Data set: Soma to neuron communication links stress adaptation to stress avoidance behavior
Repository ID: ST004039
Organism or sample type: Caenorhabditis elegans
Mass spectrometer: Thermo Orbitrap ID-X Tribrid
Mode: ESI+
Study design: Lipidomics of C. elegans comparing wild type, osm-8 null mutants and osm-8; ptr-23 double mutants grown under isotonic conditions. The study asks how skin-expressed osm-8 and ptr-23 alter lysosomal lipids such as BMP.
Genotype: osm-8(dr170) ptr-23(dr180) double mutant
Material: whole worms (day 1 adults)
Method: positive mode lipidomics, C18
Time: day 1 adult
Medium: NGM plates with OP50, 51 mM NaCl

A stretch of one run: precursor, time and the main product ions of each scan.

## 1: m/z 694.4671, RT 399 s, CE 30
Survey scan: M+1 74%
strong (>30%): 119.0853 133.0646
medium (5-30%): 80.0157 590.1019

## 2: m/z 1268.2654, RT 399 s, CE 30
strong (>30%): 184.0733 524.3134
medium (5-30%): 167.9013 181.0260 185.0742 198.0891 307.2660 359.2560 410.9425 525.3162 883.4559 1007.4366

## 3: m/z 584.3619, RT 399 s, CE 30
strong (>30%): 84.0807 103.0254 120.0577 123.1167 133.0863 202.1077 205.2336 216.1231 485.2863

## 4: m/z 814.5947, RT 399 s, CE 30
strong (>30%): 184.0731
weak (<5%): 86.0962 124.9997 185.0764

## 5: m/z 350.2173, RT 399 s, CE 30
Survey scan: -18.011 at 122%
strong (>30%): 67.2881 68.1113 72.2980 84.0943 205.3263 248.9794 302.5168

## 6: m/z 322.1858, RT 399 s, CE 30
strong (>30%): 59.0490 59.9008 84.0712 119.0277

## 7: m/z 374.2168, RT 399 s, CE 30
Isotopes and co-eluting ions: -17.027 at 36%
strong (>30%): 51.7136 54.1078 68.9390 80.7686 146.4040 147.2644 152.6390 161.4223

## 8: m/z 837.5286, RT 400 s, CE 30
strong (>30%): 184.0731
medium (5-30%): 146.9820 524.3148 665.4543
weak (<5%): 124.9997 185.0754 213.8336 284.2366 666.4548 789.4550

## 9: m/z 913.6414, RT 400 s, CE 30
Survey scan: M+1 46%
strong (>30%): 184.0734
medium (5-30%): 117.5855 598.5073 612.9046

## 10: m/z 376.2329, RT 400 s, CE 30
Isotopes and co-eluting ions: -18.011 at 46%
strong (>30%): 53.5864 58.3180 87.1761 88.1121 117.4949 208.8739 224.6001 325.5922 366.6489

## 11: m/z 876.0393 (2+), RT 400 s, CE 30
strong (>30%): 166.1591 216.1222 857.5494 858.0492 858.5507
medium (5-30%): 184.0742 202.1076 285.1808 298.2002 367.2602 467.3114 485.2925 567.3608 608.9041 649.9468 650.4430 750.4844 750.9882 768.4696 771.4478 850.5402 876.0461 1029.6814 1133.7189 1134.7321 1416.8983 1548.9454 1549.9277

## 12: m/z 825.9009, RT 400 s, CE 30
strong (>30%): 184.0733
weak (<5%): 124.9995

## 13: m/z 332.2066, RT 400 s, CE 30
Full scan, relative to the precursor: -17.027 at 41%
strong (>30%): 52.8972 56.0510 67.0437 94.9472 129.1521 178.0829 189.8845 203.9825

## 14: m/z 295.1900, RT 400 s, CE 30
strong (>30%): 199.2948 236.5995

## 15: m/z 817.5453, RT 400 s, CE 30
strong (>30%): 184.0732
medium (5-30%): 185.0766 278.7368
weak (<5%): 126.8701

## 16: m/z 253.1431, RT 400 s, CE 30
strong (>30%): 50.7166 85.6168 125.0948 136.5610 153.6454 165.2457 169.3523 210.5101

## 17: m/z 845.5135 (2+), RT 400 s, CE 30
strong (>30%): 184.0733 524.3139
medium (5-30%): 185.0771 433.0676 525.3181 662.4871 864.4987 1001.9620

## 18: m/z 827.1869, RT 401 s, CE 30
strong (>30%): 184.0733
weak (<5%): 124.9997 185.0766

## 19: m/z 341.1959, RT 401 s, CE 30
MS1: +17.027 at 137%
strong (>30%): 52.8175 82.1753 90.6685 98.7453 102.2924 128.3617 189.8858

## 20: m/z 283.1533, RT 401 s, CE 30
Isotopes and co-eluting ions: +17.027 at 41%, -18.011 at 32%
strong (>30%): 50.0623 134.6521 185.4482

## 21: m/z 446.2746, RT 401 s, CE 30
strong (>30%): 88.1120 144.0324 161.8033
medium (5-30%): 138.8733

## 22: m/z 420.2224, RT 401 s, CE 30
strong (>30%): 57.0695 57.7054 88.1117 99.1683

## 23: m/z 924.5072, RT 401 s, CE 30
strong (>30%): 154.0230 184.0730 204.1056 258.0325 261.8059 341.1786 524.3107 864.4713

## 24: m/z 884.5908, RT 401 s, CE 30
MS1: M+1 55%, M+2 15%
strong (>30%): 184.0733
weak (<5%): 124.9997 185.0764 826.5370

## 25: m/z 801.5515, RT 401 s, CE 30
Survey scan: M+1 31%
strong (>30%): 184.0732 219.1742
weak (<5%): 86.0963 124.9996 185.0767 220.1776

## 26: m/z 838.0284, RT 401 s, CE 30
strong (>30%): 184.0732
weak (<5%): 124.9998 146.9820 185.0772 520.5316 524.3185 665.4586 666.4604

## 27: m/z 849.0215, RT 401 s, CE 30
strong (>30%): 146.9817 665.4539 666.4572
medium (5-30%): 184.0730 487.2215 643.4702 789.4462 790.4507
weak (<5%): 91.0543 93.0697 95.0853 105.0696 107.0853 117.0699 119.0854 121.1013 131.0853 133.1011 145.1010 159.1172 201.1642 359.2584 488.2246 524.3091 644.4726

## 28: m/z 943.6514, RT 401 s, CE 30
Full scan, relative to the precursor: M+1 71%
strong (>30%): 184.0731 524.3160
medium (5-30%): 212.1350 265.2296 298.3218 300.0141 301.0147

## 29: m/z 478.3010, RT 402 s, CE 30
strong (>30%): 88.1115 97.0638
medium (5-30%): 59.0602 99.0439

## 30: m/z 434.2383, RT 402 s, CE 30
strong (>30%): 59.0604 88.1117 97.0647 129.9646 142.8950 296.2238 372.4214

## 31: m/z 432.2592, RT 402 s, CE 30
strong (>30%): 88.1121
medium (5-30%): 67.1376 82.7120 92.2990 102.6241

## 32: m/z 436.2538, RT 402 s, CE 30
strong (>30%): 149.0230
medium (5-30%): 113.0598 118.8397 166.9399 167.0344

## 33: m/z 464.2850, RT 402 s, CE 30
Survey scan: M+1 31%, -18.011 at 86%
strong (>30%): 74.0964 97.0648 179.9519 243.2061

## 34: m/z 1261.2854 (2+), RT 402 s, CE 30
strong (>30%): 173.5059 196.7771 241.0694 302.0876 665.4578 1396.2344

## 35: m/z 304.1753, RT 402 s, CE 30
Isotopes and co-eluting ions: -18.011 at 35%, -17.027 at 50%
strong (>30%): 71.0135 96.1266 116.3352 138.5324 160.5253

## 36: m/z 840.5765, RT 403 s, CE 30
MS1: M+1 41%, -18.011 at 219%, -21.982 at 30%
strong (>30%): 184.0732
weak (<5%): 107.1012 124.9991 157.9323 159.0383 185.0767 246.1739 301.2964

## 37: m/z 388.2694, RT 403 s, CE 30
strong (>30%): 88.1121
medium (5-30%): 117.7447 386.7383

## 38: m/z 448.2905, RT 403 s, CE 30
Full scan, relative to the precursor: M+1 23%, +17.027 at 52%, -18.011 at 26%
strong (>30%): 59.8197 88.1121 266.8979
medium (5-30%): 58.3676 70.9716

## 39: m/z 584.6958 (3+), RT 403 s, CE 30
strong (>30%): 177.1124 178.8128 278.4221 284.6825 307.1495 382.3444 572.3669 572.7035 774.9792 775.4735

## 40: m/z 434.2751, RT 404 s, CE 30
strong (>30%): 74.0957 82.9255 88.1118 97.0651 199.0176 318.2428 331.3602

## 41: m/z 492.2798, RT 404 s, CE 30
strong (>30%): 59.0602 88.1122 102.1277 178.0653 225.8419 257.0989 270.2431 341.9375 477.9061

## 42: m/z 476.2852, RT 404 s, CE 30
strong (>30%): 59.0606 88.1121 102.1275 138.1117 332.1497

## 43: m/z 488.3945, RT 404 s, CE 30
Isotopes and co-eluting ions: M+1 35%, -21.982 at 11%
strong (>30%): 59.0605 88.1116 148.8230 329.9526 451.9372

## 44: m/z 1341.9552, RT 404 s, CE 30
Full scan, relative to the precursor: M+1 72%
strong (>30%): 184.0734
medium (5-30%): 272.0531 342.1360 477.9266 486.1880 942.8479

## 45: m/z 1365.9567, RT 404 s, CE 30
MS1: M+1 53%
strong (>30%): 184.0732
medium (5-30%): 826.5372
weak (<5%): 146.9814 185.0759 665.4575 666.4545 827.5346

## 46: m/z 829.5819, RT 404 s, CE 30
strong (>30%): 184.0731
medium (5-30%): 185.0765 186.0776
weak (<5%): 87.0998 124.9999 187.0813 219.1738

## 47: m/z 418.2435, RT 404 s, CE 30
strong (>30%): 74.0960 88.1121 121.1010 165.9909 167.8018 192.9366

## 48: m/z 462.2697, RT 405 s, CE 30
strong (>30%): 80.0473 88.1121 102.1267 159.0656 166.0573

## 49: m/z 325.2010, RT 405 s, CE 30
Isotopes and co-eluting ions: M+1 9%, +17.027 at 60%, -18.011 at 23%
strong (>30%): 105.3722 114.8111 123.0810 196.3434 287.7748

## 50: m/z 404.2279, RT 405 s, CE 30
strong (>30%): 88.1119
medium (5-30%): 91.9347 224.1212 299.3587

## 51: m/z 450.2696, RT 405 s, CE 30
strong (>30%): 54.9860 59.0602 60.0807 71.0648 88.1116 97.0645 117.1377
